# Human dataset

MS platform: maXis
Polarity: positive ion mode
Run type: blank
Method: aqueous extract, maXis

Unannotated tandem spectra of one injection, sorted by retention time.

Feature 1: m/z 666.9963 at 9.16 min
|| mass || rel_int ||
|| 290.915 || 407 ||
|| 331.948 || 378 ||
|| 393.967 || 573 ||
|| 415.969 || 361 ||
|| 455.985 || 307 ||
|| 519.982 || 407 ||
|| 540.006 || 1084 ||
|| 541.018 || 299 ||
|| 558.007 || 503 ||
|| 602.019 || 644 ||
|| 622.023 || 10000 ||
|| 622.138 || 494 ||
|| 623.030 || 1902 ||
|| 624.038 || 693 ||

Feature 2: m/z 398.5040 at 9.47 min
|| mass || rel_int ||
|| 113.963 || 2311 ||
|| 115.959 || 10000 ||
|| 119.955 || 1155 ||
|| 131.977 || 1260 ||
|| 133.970 || 2983 ||
|| 179.015 || 1099 ||
|| 243.934 || 1013 ||
|| 245.935 || 1146 ||
|| 247.931 || 1449 ||
|| 269.931 || 1401 ||
|| 311.946 || 1127 ||
|| 336.996 || 1165 ||
|| 353.955 || 881 ||
|| 393.973 || 1070 ||

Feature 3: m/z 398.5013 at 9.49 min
|| mass || rel_int ||
|| 115.960 || 10000 ||
|| 133.970 || 4258 ||
|| 167.935 || 2435 ||
|| 229.922 || 1887 ||
|| 247.930 || 1823 ||
|| 248.911 || 2080 ||
|| 252.929 || 2339 ||
|| 269.936 || 1952 ||
|| 305.974 || 1887 ||
|| 309.952 || 2129 ||
|| 316.984 || 2371 ||
|| 336.990 || 2000 ||
|| 373.966 || 2178 ||
|| 395.960 || 2290 ||

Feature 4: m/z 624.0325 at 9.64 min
|| mass || rel_int ||
|| 331.953 || 223 ||
|| 393.969 || 284 ||
|| 413.976 || 233 ||
|| 455.986 || 318 ||
|| 475.992 || 293 ||
|| 477.988 || 476 ||
|| 540.004 || 1329 ||
|| 558.015 || 394 ||
|| 622.029 || 10000 ||
|| 624.031 || 278 ||

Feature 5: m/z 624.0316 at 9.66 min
|| mass || rel_int ||
|| 393.969 || 324 ||
|| 413.976 || 215 ||
|| 455.984 || 326 ||
|| 475.991 || 309 ||
|| 477.988 || 451 ||
|| 540.005 || 1211 ||
|| 558.015 || 466 ||
|| 622.029 || 10000 ||
|| 624.031 || 201 ||

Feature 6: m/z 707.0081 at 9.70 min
|| mass || rel_int ||
|| 110.069 || 2534 ||
|| 120.080 || 6978 ||
|| 129.103 || 10000 ||
|| 141.066 || 5083 ||
|| 152.141 || 2854 ||
|| 187.143 || 4177 ||
|| 203.108 || 2627 ||
|| 206.105 || 3101 ||
|| 215.139 || 2515 ||
|| 231.101 || 4895 ||
|| 259.106 || 3818 ||
|| 316.130 || 2495 ||
|| 356.145 || 3591 ||
|| 574.365 || 3044 ||

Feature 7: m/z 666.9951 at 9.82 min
|| mass || rel_int ||
|| 119.049 || 692 ||
|| 213.054 || 662 ||
|| 311.882 || 701 ||
|| 329.927 || 652 ||
|| 422.444 || 750 ||
|| 426.318 || 633 ||
|| 455.981 || 925 ||
|| 477.978 || 1168 ||
|| 501.456 || 652 ||
|| 540.004 || 1100 ||
|| 602.021 || 847 ||
|| 622.027 || 10000 ||
|| 623.028 || 2434 ||
|| 655.933 || 983 ||

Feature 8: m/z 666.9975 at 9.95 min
|| mass || rel_int ||
|| 155.084 || 684 ||
|| 226.068 || 726 ||
|| 250.966 || 684 ||
|| 289.942 || 790 ||
|| 384.910 || 684 ||
|| 445.700 || 684 ||
|| 457.979 || 897 ||
|| 470.166 || 695 ||
|| 540.007 || 2255 ||
|| 570.262 || 705 ||
|| 583.097 || 748 ||
|| 622.026 || 10000 ||
|| 623.029 || 2329 ||
|| 635.943 || 684 ||

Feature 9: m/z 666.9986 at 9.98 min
|| mass || rel_int ||
|| 179.125 || 647 ||
|| 187.007 || 706 ||
|| 231.764 || 726 ||
|| 273.824 || 637 ||
|| 416.087 || 637 ||
|| 417.036 || 784 ||
|| 477.983 || 794 ||
|| 483.040 || 676 ||
|| 539.998 || 1216 ||
|| 586.655 || 667 ||
|| 622.027 || 10000 ||
|| 623.028 || 2274 ||
|| 624.026 || 804 ||
|| 664.334 || 765 ||

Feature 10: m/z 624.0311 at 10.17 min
|| mass || rel_int ||
|| 393.970 || 411 ||
|| 415.971 || 206 ||
|| 455.987 || 250 ||
|| 475.992 || 323 ||
|| 477.989 || 535 ||
|| 540.005 || 1360 ||
|| 558.015 || 474 ||
|| 622.029 || 10000 ||

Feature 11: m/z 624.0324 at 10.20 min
|| mass || rel_int ||
|| 393.969 || 346 ||
|| 415.970 || 207 ||
|| 455.985 || 221 ||
|| 475.992 || 292 ||
|| 477.988 || 478 ||
|| 540.005 || 1095 ||
|| 558.015 || 427 ||
|| 622.029 || 10000 ||
|| 624.032 || 224 ||

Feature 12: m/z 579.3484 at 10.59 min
|| mass || rel_int ||
|| 116.059 || 1063 ||
|| 121.027 || 1046 ||
|| 173.095 || 1359 ||
|| 228.036 || 1046 ||
|| 232.197 || 1219 ||
|| 279.162 || 1080 ||
|| 301.144 || 1777 ||
|| 330.396 || 1237 ||
|| 336.013 || 1046 ||
|| 486.756 || 1046 ||
|| 501.225 || 1028 ||
|| 512.862 || 1132 ||
|| 530.866 || 1202 ||
|| 579.345 || 10000 ||

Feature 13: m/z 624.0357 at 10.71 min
|| mass || rel_int ||
|| 393.971 || 373 ||
|| 415.973 || 200 ||
|| 455.988 || 224 ||
|| 475.995 || 251 ||
|| 477.991 || 447 ||
|| 540.008 || 1140 ||
|| 558.018 || 400 ||
|| 622.033 || 10000 ||
|| 624.036 || 246 ||

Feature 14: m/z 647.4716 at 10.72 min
|| mass || rel_int ||
|| 133.090 || 1031 ||
|| 164.912 || 1212 ||
|| 192.007 || 1013 ||
|| 199.982 || 1121 ||
|| 247.137 || 1067 ||
|| 297.030 || 995 ||
|| 302.831 || 995 ||
|| 316.111 || 1049 ||
|| 335.135 || 1266 ||
|| 441.307 || 1428 ||
|| 463.836 || 1031 ||
|| 536.084 || 1121 ||
|| 559.291 || 1157 ||
|| 647.470 || 10000 ||

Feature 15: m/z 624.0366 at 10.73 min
|| mass || rel_int ||
|| 331.955 || 216 ||
|| 393.972 || 383 ||
|| 413.978 || 251 ||
|| 415.973 || 225 ||
|| 455.989 || 334 ||
|| 475.996 || 355 ||
|| 477.991 || 557 ||
|| 540.008 || 1276 ||
|| 558.017 || 536 ||
|| 622.032 || 10000 ||
|| 624.036 || 252 ||

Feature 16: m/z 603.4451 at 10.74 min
|| mass || rel_int ||
|| 184.888 || 977 ||
|| 193.014 || 1008 ||
|| 237.891 || 1165 ||
|| 276.084 || 992 ||
|| 301.142 || 1465 ||
|| 303.235 || 1213 ||
|| 314.202 || 1039 ||
|| 433.086 || 945 ||
|| 449.083 || 945 ||
|| 467.869 || 961 ||
|| 471.130 || 913 ||
|| 495.713 || 1197 ||
|| 504.665 || 945 ||
|| 603.440 || 10000 ||

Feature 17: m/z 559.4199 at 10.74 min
|| mass || rel_int ||
|| 180.795 || 500 ||
|| 267.177 || 446 ||
|| 271.221 || 454 ||
|| 284.936 || 477 ||
|| 293.206 || 462 ||
|| 303.959 || 439 ||
|| 310.019 || 485 ||
|| 311.835 || 431 ||
|| 319.257 || 685 ||
|| 376.056 || 470 ||
|| 393.961 || 431 ||
|| 536.250 || 508 ||
|| 542.394 || 585 ||
|| 559.417 || 10000 ||

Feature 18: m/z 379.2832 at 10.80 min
|| mass || rel_int ||
|| 143.957 || 5869 ||
|| 166.997 || 5229 ||
|| 168.111 || 5503 ||
|| 177.028 || 6055 ||
|| 186.232 || 6514 ||
|| 209.093 || 6240 ||
|| 214.255 || 10000 ||
|| 215.818 || 5869 ||
|| 253.091 || 5688 ||
|| 261.139 || 5503 ||
|| 267.154 || 5044 ||
|| 303.111 || 6240 ||
|| 317.176 || 6514 ||
|| 338.198 || 5137 ||

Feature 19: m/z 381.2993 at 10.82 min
|| mass || rel_int ||
|| 83.909 || 2368 ||
|| 135.119 || 4392 ||
|| 185.010 || 2742 ||
|| 185.081 || 2150 ||
|| 192.879 || 2212 ||
|| 198.911 || 2180 ||
|| 198.994 || 2212 ||
|| 214.253 || 3208 ||
|| 226.220 || 2461 ||
|| 268.280 || 2524 ||
|| 294.321 || 2150 ||
|| 295.140 || 2866 ||
|| 321.316 || 3894 ||
|| 338.344 || 10000 ||

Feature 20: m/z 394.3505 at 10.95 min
|| mass || rel_int ||
|| 109.103 || 269 ||
|| 122.041 || 195 ||
|| 134.098 || 2317 ||
|| 135.101 || 305 ||
|| 157.016 || 316 ||
|| 174.997 || 311 ||
|| 201.021 || 244 ||
|| 322.252 || 464 ||
|| 322.310 || 205 ||
|| 323.261 || 436 ||
|| 349.185 || 275 ||
|| 350.259 || 228 ||
|| 379.277 || 233 ||
|| 394.351 || 10000 ||

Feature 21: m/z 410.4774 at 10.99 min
|| mass || rel_int ||
|| 108.081 || 809 ||
|| 137.093 || 860 ||
|| 143.092 || 860 ||
|| 165.164 || 847 ||
|| 171.071 || 796 ||
|| 181.934 || 719 ||
|| 187.233 || 898 ||
|| 199.883 || 757 ||
|| 213.046 || 796 ||
|| 214.256 || 834 ||
|| 242.286 || 1733 ||
|| 245.140 || 847 ||
|| 338.091 || 732 ||
|| 410.477 || 10000 ||

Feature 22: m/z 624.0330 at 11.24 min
|| mass || rel_int ||
|| 331.953 || 240 ||
|| 393.970 || 366 ||
|| 413.976 || 328 ||
|| 415.972 || 232 ||
|| 455.987 || 282 ||
|| 475.992 || 399 ||
|| 477.989 || 627 ||
|| 540.005 || 1334 ||
|| 541.007 || 242 ||
|| 558.015 || 553 ||
|| 622.029 || 10000 ||
|| 624.032 || 234 ||

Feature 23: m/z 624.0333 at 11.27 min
|| mass || rel_int ||
|| 393.969 || 327 ||
|| 413.978 || 216 ||
|| 415.971 || 201 ||
|| 455.986 || 312 ||
|| 475.991 || 303 ||
|| 477.987 || 626 ||
|| 540.005 || 1312 ||
|| 558.015 || 468 ||
|| 622.029 || 10000 ||
|| 624.033 || 279 ||

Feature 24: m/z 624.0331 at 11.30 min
|| mass || rel_int ||
|| 331.953 || 276 ||
|| 393.970 || 413 ||
|| 413.976 || 233 ||
|| 415.970 || 217 ||
|| 455.986 || 272 ||
|| 475.992 || 369 ||
|| 477.988 || 687 ||
|| 540.005 || 1340 ||
|| 541.005 || 211 ||
|| 558.016 || 563 ||
|| 622.029 || 10000 ||

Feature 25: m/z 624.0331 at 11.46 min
|| mass || rel_int ||
|| 331.954 || 209 ||
|| 393.969 || 399 ||
|| 415.971 || 251 ||
|| 455.987 || 320 ||
|| 475.992 || 420 ||
|| 477.988 || 632 ||
|| 540.006 || 1301 ||
|| 558.016 || 445 ||
|| 622.029 || 10000 ||
|| 624.032 || 273 ||

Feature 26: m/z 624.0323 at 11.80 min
|| mass || rel_int ||
|| 393.970 || 374 ||
|| 413.976 || 226 ||
|| 415.971 || 239 ||
|| 455.986 || 387 ||
|| 475.993 || 341 ||
|| 477.987 || 551 ||
|| 540.005 || 1300 ||
|| 558.014 || 487 ||
|| 622.029 || 10000 ||
|| 624.031 || 269 ||

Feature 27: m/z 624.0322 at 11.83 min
|| mass || rel_int ||
|| 331.953 || 255 ||
|| 393.969 || 301 ||
|| 413.976 || 203 ||
|| 455.986 || 294 ||
|| 475.992 || 291 ||
|| 477.987 || 500 ||
|| 540.005 || 1239 ||
|| 558.015 || 447 ||
|| 622.029 || 10000 ||
|| 624.032 || 213 ||

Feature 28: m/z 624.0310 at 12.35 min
|| mass || rel_int ||
|| 393.970 || 278 ||
|| 413.976 || 208 ||
|| 455.985 || 213 ||
|| 475.991 || 236 ||
|| 477.987 || 425 ||
|| 540.004 || 1034 ||
|| 558.014 || 390 ||
|| 622.029 || 10000 ||
|| 624.032 || 217 ||

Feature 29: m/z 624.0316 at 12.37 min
|| mass || rel_int ||
|| 393.968 || 320 ||
|| 455.987 || 239 ||
|| 475.993 || 225 ||
|| 477.986 || 392 ||
|| 540.004 || 1100 ||
|| 558.014 || 366 ||
|| 622.028 || 10000 ||
|| 624.030 || 201 ||

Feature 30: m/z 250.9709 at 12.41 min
|| mass || rel_int ||
|| 66.006 || 507 ||
|| 97.992 || 515 ||
|| 111.964 || 499 ||
|| 113.965 || 942 ||
|| 115.959 || 10000 ||
|| 116.963 || 1345 ||
|| 117.960 || 813 ||
|| 118.965 || 620 ||
|| 133.968 || 3171 ||
|| 151.979 || 499 ||
|| 167.916 || 709 ||
|| 179.878 || 507 ||
|| 188.966 || 523 ||
|| 224.928 || 652 ||
